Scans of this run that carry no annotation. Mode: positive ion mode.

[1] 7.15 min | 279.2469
[
  149.124(1000)
  191.156(65)
  197.086(67)
  201.179(76)
  205.117(300)
  205.245(55)
  219.139(872)
  232.117(41)
  233.095(53)
  261.195(75)
]

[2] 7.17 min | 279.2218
[
  149.112(1000)
  175.148(36)
  201.083(84)
  205.110(292)
  219.145(810)
  222.273(33)
  236.117(38)
  242.117(44)
  243.086(53)
  261.176(76)
]

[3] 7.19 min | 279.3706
[
  149.118(1000)
  201.124(89)
  203.242(56)
  205.085(260)
  215.180(36)
  219.152(664)
  223.211(30)
  242.273(42)
  261.211(36)
]

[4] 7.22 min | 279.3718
[
  149.135(1000)
  201.134(190)
  205.130(375)
  219.124(987)
  223.148(47)
  261.162(68)
]

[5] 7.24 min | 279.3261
[
  149.148(785)
  167.148(37)
  201.114(159)
  205.089(271)
  219.122(1000)
]

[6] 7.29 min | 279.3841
[
  149.148(1000)
  163.148(44)
  187.211(37)
  201.098(94)
  205.011(450)
  205.195(79)
  215.242(47)
  219.131(727)
  223.144(112)
  243.175(54)
]

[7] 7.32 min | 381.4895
[
  187.182(263)
  197.113(434)
  201.132(213)
  215.163(745)
  225.165(564)
  243.169(1000)
  257.170(261)
  261.146(759)
  275.195(210)
  293.242(299)
]

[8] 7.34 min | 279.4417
[
  149.111(602)
  201.205(94)
  205.112(458)
  218.211(60)
  219.143(1000)
  223.230(33)
  261.131(64)
]

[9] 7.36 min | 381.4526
[
  187.185(336)
  215.194(588)
  225.144(611)
  229.165(370)
  243.165(749)
  247.213(308)
  257.180(964)
  261.202(621)
  275.193(1000)
  293.183(289)
]

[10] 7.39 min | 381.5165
[
  181.168(323)
  187.125(293)
  215.139(337)
  225.135(305)
  229.140(318)
  233.186(305)
  243.213(590)
  257.178(381)
  261.173(393)
  275.137(1000)
]

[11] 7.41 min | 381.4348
[
  197.173(215)
  211.160(376)
  215.154(447)
  225.053(193)
  229.142(711)
  243.163(401)
  247.165(193)
  257.141(931)
  261.189(298)
  275.156(1000)
]

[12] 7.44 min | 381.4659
[
  185.184(281)
  201.221(349)
  211.162(634)
  215.152(617)
  229.168(668)
  233.141(654)
  243.179(489)
  257.134(759)
  261.188(396)
  275.176(1000)
]

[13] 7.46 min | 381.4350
[
  185.104(287)
  211.108(413)
  215.177(467)
  229.118(638)
  233.139(430)
  243.103(346)
  247.175(278)
  257.148(838)
  261.199(267)
  275.185(1000)
]

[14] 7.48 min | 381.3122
[
  185.141(215)
  187.193(335)
  215.150(609)
  229.164(849)
  233.163(365)
  243.197(569)
  247.208(269)
  257.159(818)
  261.125(288)
  275.174(1000)
]

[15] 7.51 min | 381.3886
[
  185.184(271)
  197.173(293)
  215.184(635)
  225.144(316)
  229.146(322)
  243.176(794)
  247.187(293)
  257.160(895)
  261.147(536)
  275.152(1000)
]

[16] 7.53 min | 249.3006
[
  87.117(40)
  127.158(1000)
  183.139(151)
  188.148(103)
  189.232(161)
  213.035(85)
  217.235(40)
  231.070(768)
]

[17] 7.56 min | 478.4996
[
  183.117(58)
  212.257(148)
  213.006(48)
  231.113(859)
  249.133(1000)
  284.165(112)
  331.251(78)
  389.229(41)
  390.151(57)
  425.290(55)
]

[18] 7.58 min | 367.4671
[
  165.129(80)
  187.195(81)
  197.193(306)
  215.181(302)
  219.140(88)
  233.163(142)
  243.184(760)
  261.170(1000)
  279.171(140)
  349.166(106)
]

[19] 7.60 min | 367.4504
[
  193.201(63)
  201.191(111)
  215.247(174)
  219.147(68)
  225.124(68)
  233.202(153)
  243.169(458)
  261.150(1000)
  279.208(107)
  349.264(65)
]

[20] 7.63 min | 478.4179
[
  231.083(570)
  249.074(1000)
  261.179(64)
  267.188(62)
  284.212(56)
  387.273(42)
  390.180(46)
  407.283(64)
  425.264(88)
  460.196(68)
]

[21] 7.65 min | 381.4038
[
  161.135(283)
  173.159(242)
  181.156(249)
  197.178(562)
  199.182(355)
  215.154(742)
  225.206(373)
  243.171(1000)
  261.175(711)
  275.213(702)
]

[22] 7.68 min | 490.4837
[
  165.122(177)
  176.178(349)
  191.218(206)
  207.186(1000)
  225.151(194)
  255.182(314)
  273.183(343)
  275.171(234)
  309.178(624)
  473.208(152)
]

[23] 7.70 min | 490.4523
[
  164.214(126)
  165.170(88)
  176.156(146)
  207.180(1000)
  231.075(76)
  243.130(123)
  273.139(122)
  309.215(97)
  311.055(80)
  419.305(125)
]

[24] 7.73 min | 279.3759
[
  149.115(1000)
  201.107(179)
  205.119(240)
  215.206(103)
  219.132(764)
  243.203(89)
  261.182(183)
]

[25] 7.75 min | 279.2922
[
  149.091(801)
  182.085(31)
  201.101(202)
  205.135(366)
  219.131(1000)
  220.086(52)
  223.211(55)
  243.279(43)
  251.014(71)
  261.231(85)
]

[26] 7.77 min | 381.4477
[
  181.105(257)
  187.183(371)
  197.187(408)
  201.174(285)
  215.173(605)
  225.172(432)
  243.166(1000)
  261.199(768)
  275.217(487)
  279.199(226)
]

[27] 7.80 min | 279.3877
[
  149.111(1000)
  161.179(38)
  165.148(33)
  191.210(33)
  201.132(203)
  205.099(460)
  215.222(31)
  219.122(830)
  261.200(106)
]

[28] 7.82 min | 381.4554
[
  181.216(684)
  197.169(376)
  215.168(863)
  225.164(353)
  231.060(331)
  233.162(388)
  243.116(959)
  261.165(1000)
  275.187(464)
  293.133(436)
]

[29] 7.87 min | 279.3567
[
  149.137(957)
  163.210(34)
  169.832(38)
  201.153(264)
  204.764(50)
  205.132(715)
  219.160(1000)
  222.211(35)
  251.305(33)
  261.148(79)
]

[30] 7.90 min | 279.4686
[
  149.091(1000)
  165.092(33)
  201.132(164)
  205.122(470)
  219.096(978)
  219.241(107)
  223.183(40)
  243.185(59)
]

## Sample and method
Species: Tithonia diversifolia
Study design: Plant-insect interaction between Tithonia diversifolia and the butterfly Chlosyne lacinia was profiled by untargeted LC-MS/MS. Extracts of plant leaves and of insect feces, larvae, pupae, butterflies and eggs were compared to follow how plant metabolites are processed.
Preparation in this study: Freeze-dried samples extracted with MeOH:H2O 7:3 with hydrocortisone internal standard; C18 column, water/acetonitrile with 0.1% formic acid gradient; Bruker amaZon SL ion trap, positive mode.
Method: positive mode, ion trap
Extract: methanol:water 7:3
Material: leaves
Title: C.lacinia e T. diversifolia
Keywords: LC-MS, Chlosyne lacinia, Tithonia diversifolia
